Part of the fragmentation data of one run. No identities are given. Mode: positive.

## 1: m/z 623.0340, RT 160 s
623.031 : 100.0; 540.005 : 71.0; 477.989 : 43.0
455.991 : 32.3; 393.971 : 31.9; 558.018 : 27.3
475.994 : 25.7; 413.977 : 22.1; 289.945 : 18.8
331.957 : 17.4; 415.974 : 16.1; 351.959 : 13.7

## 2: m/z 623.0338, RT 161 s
623.031 : 100.0; 540.007 : 85.2; 477.989 : 42.1
393.972 : 41.1; 331.955 : 34.1; 475.993 : 32.2
558.016 : 31.5; 455.986 : 30.1; 413.976 : 27.1
415.972 : 23.7; 351.961 : 23.2; 289.944 : 18.2

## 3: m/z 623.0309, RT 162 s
623.031 : 100.0; 540.006 : 75.2; 393.971 : 33.6
477.990 : 32.5; 455.991 : 27.0; 413.975 : 24.8
331.956 : 20.8; 558.017 : 20.8; 351.957 : 17.6
415.973 : 17.2; 125.992 : 14.1

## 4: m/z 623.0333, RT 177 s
623.030 : 100.0; 540.006 : 76.8; 393.971 : 45.5
477.991 : 38.1; 413.979 : 27.1; 455.987 : 23.0
558.017 : 22.4; 331.954 : 22.1; 289.944 : 21.2
475.995 : 18.7

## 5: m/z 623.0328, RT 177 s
623.032 : 100.0; 540.006 : 73.9; 477.989 : 51.3
393.970 : 36.6; 475.995 : 33.5; 558.016 : 31.0
455.988 : 29.0; 413.978 : 25.3; 415.971 : 24.6
331.954 : 24.3; 351.961 : 19.3; 353.955 : 15.4

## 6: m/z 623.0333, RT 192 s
623.032 : 100.0; 540.006 : 67.2; 393.970 : 36.9
477.989 : 35.6; 475.993 : 29.8; 455.989 : 29.5
331.954 : 25.8; 558.018 : 24.6; 413.976 : 23.5
415.972 : 20.4; 290.927 : 15.6; 289.946 : 14.8
269.936 : 13.8

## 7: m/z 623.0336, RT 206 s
623.031 : 100.0; 540.006 : 86.2; 393.970 : 38.9
477.990 : 33.9; 475.993 : 32.4; 331.953 : 26.8
558.018 : 26.0; 455.989 : 25.8; 289.944 : 24.0
413.977 : 22.5; 351.962 : 18.5; 290.928 : 13.1

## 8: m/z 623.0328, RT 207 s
623.030 : 100.0; 540.006 : 74.9; 393.970 : 39.9
477.988 : 36.7; 455.988 : 28.2; 413.977 : 25.7
558.015 : 25.5; 331.954 : 22.7; 475.993 : 21.6
351.960 : 20.8; 269.938 : 19.7; 415.972 : 17.3
125.992 : 16.3; 290.929 : 13.6; 289.944 : 12.4

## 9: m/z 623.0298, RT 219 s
623.033 : 100.0; 540.004 : 84.9; 393.971 : 40.9
475.995 : 34.6; 477.990 : 30.9; 558.016 : 26.2
455.988 : 25.6; 289.944 : 22.4; 413.977 : 18.8
351.961 : 18.3; 331.954 : 18.3; 415.974 : 17.8

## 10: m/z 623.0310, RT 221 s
623.030 : 100.0; 540.005 : 67.3; 477.990 : 41.5
393.969 : 32.9; 475.995 : 31.2; 455.987 : 29.9
331.954 : 27.0; 413.976 : 24.7; 351.960 : 20.0
415.973 : 19.9; 558.014 : 19.4; 125.992 : 14.0

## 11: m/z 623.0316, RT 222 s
623.031 : 100.0; 540.007 : 77.4; 393.972 : 49.1
477.992 : 38.5; 558.015 : 31.5; 475.994 : 29.8
455.987 : 29.8; 351.961 : 26.9; 413.977 : 24.9
331.954 : 22.8; 289.944 : 19.8; 125.991 : 17.3

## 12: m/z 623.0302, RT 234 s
623.031 : 100.0; 540.007 : 79.4; 477.988 : 47.2
393.969 : 36.1; 558.016 : 32.5; 455.987 : 30.6
475.994 : 26.1; 331.952 : 26.1; 413.982 : 23.5
289.943 : 20.1; 415.972 : 18.8; 351.960 : 16.5
125.991 : 14.5

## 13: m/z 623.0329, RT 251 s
623.032 : 100.0; 540.008 : 66.1; 393.969 : 45.6
475.996 : 29.4; 477.990 : 27.3; 455.987 : 24.9
558.016 : 24.4; 331.956 : 22.3; 413.978 : 21.5
289.945 : 14.7

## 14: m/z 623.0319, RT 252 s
623.031 : 100.0; 540.005 : 64.2; 477.990 : 39.3
393.970 : 33.5; 475.993 : 25.6; 455.984 : 24.3
413.977 : 22.7; 331.955 : 21.3; 289.944 : 19.8
351.961 : 19.8; 415.977 : 18.2

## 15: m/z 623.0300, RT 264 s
623.031 : 100.0; 540.007 : 60.3; 477.990 : 37.8
393.973 : 34.1; 475.994 : 22.5; 331.955 : 22.5
413.978 : 22.1; 455.988 : 21.1; 558.015 : 21.0
351.962 : 18.3; 289.944 : 15.6; 415.973 : 15.2

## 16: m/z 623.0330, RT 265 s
623.032 : 100.0; 540.007 : 71.9; 393.969 : 41.6
477.990 : 40.9; 331.953 : 34.1; 475.992 : 31.4
455.989 : 29.3; 558.021 : 22.5; 351.961 : 22.5
413.977 : 21.9; 415.972 : 18.7

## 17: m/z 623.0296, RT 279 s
623.030 : 100.0; 540.005 : 72.2; 477.991 : 44.1
393.972 : 38.7; 413.977 : 29.0; 331.954 : 25.8
558.018 : 23.9; 475.991 : 23.6; 455.986 : 21.8
289.945 : 17.5

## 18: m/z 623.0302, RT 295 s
623.031 : 100.0; 540.007 : 69.4; 393.970 : 34.2
475.991 : 31.4; 477.988 : 31.0; 558.017 : 24.2
413.975 : 22.3; 331.955 : 20.3; 269.938 : 19.5

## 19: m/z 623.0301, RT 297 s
623.029 : 100.0; 540.008 : 68.4; 393.971 : 36.8
477.989 : 35.2; 413.980 : 27.2; 455.988 : 22.0
331.953 : 21.9

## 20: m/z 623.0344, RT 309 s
623.031 : 100.0; 540.005 : 90.2; 393.972 : 50.3
477.988 : 39.3; 331.955 : 30.6; 475.992 : 27.6
558.019 : 27.2; 455.987 : 26.6; 413.977 : 23.0

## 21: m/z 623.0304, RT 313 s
623.031 : 100.0; 540.006 : 76.2; 477.990 : 37.5
393.972 : 35.6; 475.994 : 31.4; 558.020 : 29.6
455.991 : 27.5; 413.975 : 26.0; 289.943 : 24.5
331.953 : 24.1

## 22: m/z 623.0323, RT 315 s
623.030 : 100.0; 540.005 : 68.0; 477.990 : 39.6
475.994 : 33.1; 393.970 : 32.2; 455.987 : 24.9
331.954 : 23.4; 413.979 : 20.2

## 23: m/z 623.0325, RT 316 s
623.032 : 100.0; 540.008 : 66.3; 393.968 : 37.5
477.991 : 36.3; 475.992 : 29.2; 415.974 : 22.3
351.959 : 21.4; 125.991 : 17.8

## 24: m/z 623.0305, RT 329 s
623.032 : 100.0; 540.005 : 66.7; 477.990 : 33.4
558.017 : 30.0; 393.971 : 27.8; 455.991 : 26.0
415.975 : 22.5; 475.994 : 20.3; 413.977 : 20.2

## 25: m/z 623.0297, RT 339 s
623.031 : 100.0; 540.006 : 70.5; 477.989 : 51.1
393.971 : 41.0; 475.993 : 37.0; 558.015 : 33.7
455.988 : 27.6; 413.979 : 26.3; 289.945 : 25.2
331.953 : 23.9

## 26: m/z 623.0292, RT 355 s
623.032 : 100.0; 540.006 : 70.8; 393.970 : 44.7
558.019 : 32.0; 455.991 : 32.0; 477.987 : 30.6
475.995 : 27.4; 413.977 : 26.9

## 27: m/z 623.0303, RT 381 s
623.031 : 100.0; 540.006 : 75.1; 393.970 : 43.9
477.990 : 39.7; 413.978 : 34.7; 475.993 : 33.0
331.953 : 32.5; 455.988 : 29.4; 558.015 : 26.5

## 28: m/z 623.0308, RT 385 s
623.031 : 100.0; 540.007 : 75.6; 393.970 : 33.5
477.989 : 24.7; 331.953 : 24.5

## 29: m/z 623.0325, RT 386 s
623.029 : 100.0; 540.006 : 71.0; 477.988 : 44.7
393.972 : 39.5; 331.957 : 31.8; 558.018 : 28.1
475.993 : 26.5; 413.977 : 21.4

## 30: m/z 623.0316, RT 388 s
623.030 : 100.0; 540.004 : 79.0; 393.973 : 39.7
477.990 : 38.9; 475.993 : 38.8; 455.989 : 30.1
415.973 : 28.1; 331.956 : 27.5; 413.976 : 22.1

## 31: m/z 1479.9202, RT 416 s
1479.916 : 100.0; 1480.250 : 96.1; 1479.582 : 72.6
1479.248 : 27.9

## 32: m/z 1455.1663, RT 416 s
1452.825 : 100.0; 1453.160 : 89.7; 1452.490 : 88.9
1453.492 : 53.3; 1455.168 : 52.5; 1452.159 : 50.9
1451.828 : 27.9; 1446.821 : 10.2; 1446.501 : 10.0
249.121 : 6.0; 136.076 : 5.5

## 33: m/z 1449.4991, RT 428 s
1447.496 : 100.0; 1447.163 : 97.3; 1447.828 : 81.3
1446.826 : 70.2; 1449.502 : 34.8; 1446.494 : 24.7
1441.487 : 11.2; 1441.834 : 7.6; 136.074 : 4.4
120.081 : 3.6

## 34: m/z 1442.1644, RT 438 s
1442.166 : 100.0; 136.076 : 7.2; 1436.161 : 6.6
1435.823 : 5.2; 249.125 : 5.0; 297.108 : 4.3
120.080 : 4.1

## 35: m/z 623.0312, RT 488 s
623.029 : 100.0; 540.007 : 77.9; 477.989 : 40.7
393.971 : 33.8; 413.978 : 31.0; 455.991 : 28.3
331.954 : 27.0; 558.016 : 26.5

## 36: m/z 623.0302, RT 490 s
623.031 : 100.0; 540.004 : 68.1; 393.971 : 44.8
477.989 : 44.1; 558.016 : 30.6; 455.985 : 28.7
331.952 : 23.4

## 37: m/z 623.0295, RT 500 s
623.033 : 100.0; 540.007 : 83.7; 477.988 : 40.7
393.970 : 36.5; 331.954 : 34.8; 475.992 : 30.9
415.972 : 21.0

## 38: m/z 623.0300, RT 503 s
623.032 : 100.0; 540.008 : 93.4; 393.971 : 46.3
477.990 : 39.3; 475.994 : 35.6; 413.977 : 35.6
455.987 : 27.6

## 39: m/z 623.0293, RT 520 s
623.030 : 100.0; 540.003 : 66.9; 477.990 : 39.7
393.970 : 35.3; 455.987 : 34.9; 475.993 : 27.3
331.954 : 24.7

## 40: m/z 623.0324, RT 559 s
623.029 : 100.0; 540.008 : 71.4; 393.972 : 47.6
477.990 : 36.9

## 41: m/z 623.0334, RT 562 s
623.030 : 100.0; 540.005 : 87.5; 393.968 : 40.6
477.991 : 32.9; 475.992 : 31.2; 558.015 : 25.1
415.970 : 24.9; 331.952 : 22.5; 289.944 : 21.0

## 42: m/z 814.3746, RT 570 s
814.374 : 100.0; 86.096 : 11.1; 277.119 : 9.1
249.122 : 6.5; 70.065 : 5.9

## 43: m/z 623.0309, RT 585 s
623.031 : 100.0; 540.009 : 69.8; 393.971 : 50.9
477.989 : 36.2; 331.953 : 26.7; 413.977 : 24.8
558.015 : 24.0; 269.938 : 23.0

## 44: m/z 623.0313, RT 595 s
623.030 : 100.0; 540.007 : 74.5; 393.974 : 42.0
477.989 : 41.0; 475.991 : 33.8; 455.985 : 33.1
558.011 : 26.0

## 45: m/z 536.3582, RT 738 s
104.107 : 100.0; 536.357 : 52.4; 132.102 : 21.3
105.110 : 6.4; 86.096 : 5.4

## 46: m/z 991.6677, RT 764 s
184.073 : 100.0; 496.338 : 86.6; 991.665 : 82.1
104.107 : 72.2; 497.342 : 24.0; 478.328 : 6.4
185.076 : 5.6; 105.110 : 4.6; 86.096 : 3.4
498.346 : 3.1; 258.109 : 2.9; 313.274 : 2.4

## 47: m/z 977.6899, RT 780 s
104.107 : 100.0; 482.360 : 84.9; 977.690 : 70.0
184.073 : 30.5; 496.340 : 25.1; 483.364 : 20.9
497.344 : 7.6; 105.110 : 4.9; 975.704 : 3.6
86.096 : 3.4; 484.366 : 2.7; 116.107 : 2.5
478.332 : 2.3

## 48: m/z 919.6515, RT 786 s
482.360 : 100.0; 104.107 : 44.9; 483.364 : 25.3
184.073 : 3.9; 484.366 : 3.4; 105.110 : 2.5

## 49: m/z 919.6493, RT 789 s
482.360 : 100.0; 104.107 : 41.4; 483.363 : 26.8
184.073 : 3.6; 484.366 : 3.4; 105.110 : 2.1

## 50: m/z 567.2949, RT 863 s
567.294 : 100.0; 421.237 : 10.8; 494.268 : 8.8
479.244 : 4.4; 422.242 : 4.3; 146.080 : 3.8

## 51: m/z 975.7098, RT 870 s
510.391 : 100.0; 104.107 : 41.0; 511.395 : 27.8
512.397 : 4.0; 184.074 : 2.8; 105.110 : 2.5

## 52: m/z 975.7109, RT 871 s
510.391 : 100.0; 104.107 : 41.2; 511.395 : 27.7
512.397 : 3.9; 184.073 : 2.9; 105.110 : 2.3

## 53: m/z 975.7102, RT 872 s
510.390 : 100.0; 104.107 : 41.7; 511.394 : 28.5
512.397 : 4.2; 184.073 : 3.1; 105.110 : 2.2

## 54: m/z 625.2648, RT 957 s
625.264 : 100.0; 538.258 : 17.3; 466.235 : 10.8
565.245 : 10.3; 451.213 : 9.3; 521.254 : 7.3
493.259 : 7.1; 465.229 : 6.0; 566.249 : 5.6
539.260 : 5.6; 537.249 : 5.1; 494.266 : 4.9
503.244 : 4.9; 452.217 : 4.7; 492.215 : 4.5
523.235 : 4.4; 522.258 : 3.4; 547.235 : 3.0

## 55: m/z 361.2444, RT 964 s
361.244 : 100.0; 104.968 : 25.4; 122.978 : 8.4
179.142 : 5.5; 102.951 : 5.5

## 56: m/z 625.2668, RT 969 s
625.265 : 100.0; 538.257 : 18.1; 451.210 : 10.3
565.244 : 9.2; 466.234 : 8.5; 539.261 : 7.0
521.256 : 6.9; 493.261 : 6.3; 184.073 : 5.2

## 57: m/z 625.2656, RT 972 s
625.264 : 100.0; 538.255 : 14.9; 565.242 : 11.2
466.234 : 7.6; 465.226 : 7.2; 493.259 : 6.9
451.216 : 6.3; 623.027 : 6.2; 521.253 : 6.2
503.246 : 6.0; 184.072 : 5.2

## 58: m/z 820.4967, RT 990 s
277.180 : 100.0; 820.495 : 47.4; 137.060 : 32.9
184.074 : 32.9; 249.184 : 22.9; 802.483 : 16.2
617.475 : 14.8; 231.174 : 14.5; 278.183 : 14.4
635.486 : 12.2; 341.305 : 11.5; 803.488 : 7.6
351.216 : 6.3; 111.043 : 5.9; 618.482 : 5.6
636.490 : 5.3; 203.180 : 4.9; 364.212 : 4.8

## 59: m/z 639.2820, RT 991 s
639.279 : 100.0; 637.303 : 35.4; 518.492 : 34.8
552.271 : 32.8; 337.023 : 26.7; 262.253 : 20.7
393.088 : 16.9; 581.242 : 12.6; 537.250 : 11.0
553.274 : 10.1; 500.481 : 9.9; 551.268 : 8.6
493.257 : 8.3; 479.245 : 8.3; 525.177 : 8.0
625.504 : 7.8; 147.116 : 7.2; 280.264 : 7.1

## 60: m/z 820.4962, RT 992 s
277.179 : 100.0; 820.493 : 44.9; 137.059 : 31.8
249.185 : 23.9; 184.073 : 20.9; 802.485 : 18.7
278.183 : 16.2; 231.174 : 13.2; 617.475 : 13.1
341.304 : 12.2; 635.485 : 9.6; 803.487 : 8.0
351.217 : 6.9; 111.043 : 5.9; 618.477 : 5.8
364.211 : 5.2; 203.178 : 4.8; 636.490 : 4.6

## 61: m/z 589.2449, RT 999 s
589.243 : 100.0; 533.255 : 48.7; 530.231 : 14.6
529.224 : 14.6; 485.234 : 9.9; 460.225 : 8.6
461.233 : 7.4; 505.224 : 7.2; 447.218 : 5.0
587.228 : 4.3; 486.237 : 3.9; 531.237 : 3.8
471.217 : 3.5; 473.231 : 3.1; 492.251 : 3.0
565.282 : 2.6

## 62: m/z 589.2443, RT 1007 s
589.244 : 100.0; 533.255 : 33.9; 587.229 : 16.0
529.224 : 15.4; 485.235 : 12.6; 530.230 : 12.6
461.236 : 6.0; 460.228 : 4.8

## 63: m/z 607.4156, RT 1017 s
607.411 : 100.0; 550.257 : 7.2; 184.073 : 3.9
333.241 : 3.6; 161.132 : 2.2

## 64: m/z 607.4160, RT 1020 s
607.411 : 100.0; 550.257 : 20.0; 184.074 : 5.7
477.226 : 3.5

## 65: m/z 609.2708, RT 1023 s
609.269 : 100.0; 607.410 : 69.2; 550.257 : 41.1
551.262 : 14.6; 477.227 : 10.5; 463.213 : 6.4
184.074 : 6.0; 119.084 : 4.3

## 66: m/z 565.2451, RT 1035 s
565.243 : 100.0; 121.101 : 14.4; 503.246 : 13.3
521.256 : 12.0; 452.222 : 9.6; 119.086 : 8.4
504.248 : 8.4; 135.117 : 7.9; 145.101 : 7.8
147.081 : 7.7; 537.251 : 7.0; 493.261 : 5.8
133.102 : 5.8; 533.256 : 5.8; 420.233 : 5.8
93.070 : 5.0; 107.086 : 4.9; 563.261 : 4.8

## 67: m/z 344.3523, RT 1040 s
344.352 : 100.0; 74.059 : 20.4

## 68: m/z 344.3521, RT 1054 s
344.352 : 100.0; 74.060 : 24.9

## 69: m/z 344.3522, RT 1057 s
344.352 : 100.0; 74.060 : 23.3

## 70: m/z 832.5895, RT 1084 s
184.073 : 100.0; 277.180 : 90.1; 249.185 : 19.4
137.059 : 17.3; 832.589 : 13.5; 649.503 : 12.2
104.107 : 12.1; 802.483 : 10.9; 617.477 : 10.6
231.174 : 9.0; 278.184 : 8.0; 341.305 : 4.8
364.213 : 4.6; 86.096 : 4.4; 132.102 : 4.2
185.076 : 4.0; 351.217 : 3.4; 111.044 : 3.1

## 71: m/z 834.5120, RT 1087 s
277.179 : 100.0; 184.073 : 94.2; 834.508 : 42.2
137.059 : 22.5; 249.184 : 21.1; 278.182 : 19.9
617.475 : 13.3; 649.500 : 12.3; 231.174 : 10.3
802.484 : 9.5; 832.587 : 7.9; 341.304 : 6.5
104.106 : 6.3; 364.211 : 6.0; 185.076 : 5.2
618.479 : 5.0; 351.216 : 4.2; 203.179 : 4.0

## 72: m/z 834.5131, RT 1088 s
277.179 : 100.0; 184.073 : 96.7; 834.508 : 39.7
137.059 : 21.7; 249.185 : 19.0; 278.183 : 16.6
617.475 : 12.1; 649.501 : 11.9; 231.174 : 9.7
802.482 : 9.4; 832.587 : 6.1; 341.305 : 6.1
104.107 : 5.7; 618.478 : 5.2; 364.212 : 5.1
185.076 : 4.9; 650.505 : 4.6; 203.179 : 4.5

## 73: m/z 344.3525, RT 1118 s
344.352 : 100.0; 74.060 : 25.3

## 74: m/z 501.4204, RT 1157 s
501.418 : 100.0; 105.070 : 20.8; 361.273 : 9.7
397.358 : 3.4

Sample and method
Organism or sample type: Orbicella faveolata
Mass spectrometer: impact II
Study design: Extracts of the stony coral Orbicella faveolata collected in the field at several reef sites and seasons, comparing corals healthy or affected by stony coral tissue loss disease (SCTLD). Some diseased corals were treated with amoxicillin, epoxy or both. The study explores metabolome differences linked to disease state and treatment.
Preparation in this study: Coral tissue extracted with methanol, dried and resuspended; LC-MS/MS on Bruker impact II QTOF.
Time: Winter
Setting: Looe
Material: coral tissue extract
Treatment: amoxicillin
Data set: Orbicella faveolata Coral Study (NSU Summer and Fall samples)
